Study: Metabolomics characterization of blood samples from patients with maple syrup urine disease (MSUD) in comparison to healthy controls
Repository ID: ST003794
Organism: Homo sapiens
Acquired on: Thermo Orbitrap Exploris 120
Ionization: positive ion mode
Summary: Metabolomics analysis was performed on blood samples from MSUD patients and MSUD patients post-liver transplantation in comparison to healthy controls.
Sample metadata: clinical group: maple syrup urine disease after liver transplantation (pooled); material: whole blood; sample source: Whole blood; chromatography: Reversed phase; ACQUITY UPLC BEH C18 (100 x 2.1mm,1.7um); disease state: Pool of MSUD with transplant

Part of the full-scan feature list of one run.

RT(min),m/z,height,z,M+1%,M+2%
1.61,713.2254,6.4e5,-,-,-
1.61,437.1819,6.3e5,-,-,-
1.61,635.5106,6.2e5,-,-,-
1.61,778.1553,5.8e5,-,-,-
1.61,713.3925,5.8e5,-,-,-
1.61,130.1592,5.7e5,-,-,-
1.61,651.0529,5.5e5,-,-,-
1.61,659.4405,5.5e5,-,-,-
1.61,650.8983,5.3e5,-,-,-
1.61,756.3866,5.2e5,-,-,-
1.61,694.6034,4.6e5,-,-,-
1.61,933.0013,4.6e5,-,-,-
1.61,865.6285,4.6e5,-,-,-
1.61,865.8282,4.5e5,-,-,-
1.61,926.1374,4.3e5,2,129,-
1.61,748.5404,4.2e5,-,-,-
1.61,612.9807,4.2e5,-,-,-
1.61,317.6536,4.1e5,-,-,-
1.61,457.1972,4.0e5,-,-,-
1.61,450.1899,4.0e5,-,-,-
1.61,756.2968,3.9e5,-,-,-
1.61,331.7153,3.7e5,-,-,-
1.61,766.5371,3.6e5,-,-,-
1.61,466.2026,3.5e5,-,-,-
1.61,444.1713,3.5e5,-,-,-
1.61,846.0672,3.4e5,-,-,-
1.61,405.1566,3.3e5,-,-,-
1.61,427.1690,3.3e5,-,-,-
1.61,437.7020,3.2e5,-,-,-
1.61,681.5357,3.1e5,-,-,-
1.61,419.1538,2.4e5,-,-,-
1.62,793.9757,1.5e6,-,-,-
1.62,794.2626,1.4e6,-,-,-
1.62,694.7290,1.3e6,2,107,-
1.62,687.8519,1.2e6,-,-,-
1.62,687.7270,1.0e6,-,-,-
1.62,617.6488,8.4e5,3,155,-
1.62,785.9726,8.3e5,-,-,-
1.62,611.5357,6.7e5,-,-,-
1.62,611.6470,6.4e5,-,-,-
1.62,611.4241,5.9e5,3,59,-
1.62,635.3430,5.1e5,-,-,-
1.62,482.1881,2.9e5,-,-,-
1.62,794.1189,1.4e6,-,-,-
1.62,618.0940,9.6e5,-,-,-
1.62,687.9776,9.1e5,-,-,-
1.62,793.8328,8.7e5,-,-,-
1.62,618.2051,6.4e5,-,-,-
1.62,687.6017,6.0e5,2,79,-
1.62,785.8305,5.6e5,-,-,-
1.62,754.1032,4.8e5,-,-,-
1.62,695.4815,4.8e5,-,-,-
1.62,617.9957,4.7e5,3,122,-
1.62,753.9599,3.8e5,-,-,-
1.62,617.5371,3.4e5,-,-,-
1.62,793.6882,3.3e5,-,-,-
1.62,766.1066,3.1e5,-,-,-
1.62,670.7200,3.1e5,-,-,-
1.62,766.2505,3.0e5,-,-,-
1.62,688.2280,2.5e5,-,-,-
1.63,753.6735,5.1e5,-,-,-
1.63,881.7577,3.6e5,-,-,-
1.63,801.5976,2.5e5,-,-,-
1.64,801.5063,2.1e5,-,-,-
1.64,794.2100,3.1e5,-,-,-
1.64,801.6894,2.3e5,-,-,-
1.64,847.1174,2.0e5,-,-,-
1.65,429.2023,1.4e6,2,36,-
1.65,840.2916,1.1e6,-,-,-
1.65,428.1763,1.0e6,2,41,-
1.65,450.2080,6.3e5,2,44,-
1.65,100.5102,4.9e5,-,-,-
1.65,241.2036,4.2e5,-,-,-
1.65,408.1789,3.2e5,-,-,-
1.65,441.1841,3.0e5,-,-,-
1.65,420.1969,2.9e5,-,-,-
1.65,405.1749,2.9e5,-,-,-
1.65,392.1363,2.7e5,-,-,-
1.65,446.1955,1.1e6,-,-,-
1.65,478.2216,7.5e5,-,-,-
1.65,449.2001,7.1e5,2,47,-
1.65,904.6210,6.2e5,-,-,-
1.65,460.1747,5.9e5,-,-,-
1.65,420.1794,5.0e5,-,-,-
1.65,287.1002,4.5e5,-,-,-
1.65,412.2093,3.9e5,-,-,-
1.65,419.1712,3.4e5,-,-,-
1.65,474.1904,3.4e5,-,-,-
1.65,688.6404,3.3e5,-,-,-
1.65,882.3029,2.5e5,-,-,-
1.66,840.3631,1.2e6,-,-,-
1.66,333.1480,1.1e6,-,-,-
1.66,840.1481,1.1e6,-,-,-
1.66,584.2834,1.1e6,1,28,-
1.66,532.2325,1.0e6,-,-,-
1.66,840.4340,1.0e6,-,-,-
1.66,840.5772,9.4e5,-,-,-
1.66,478.1854,9.3e5,-,-,-
1.66,520.2325,9.3e5,1,28,-
1.66,784.3389,7.3e5,-,-,-
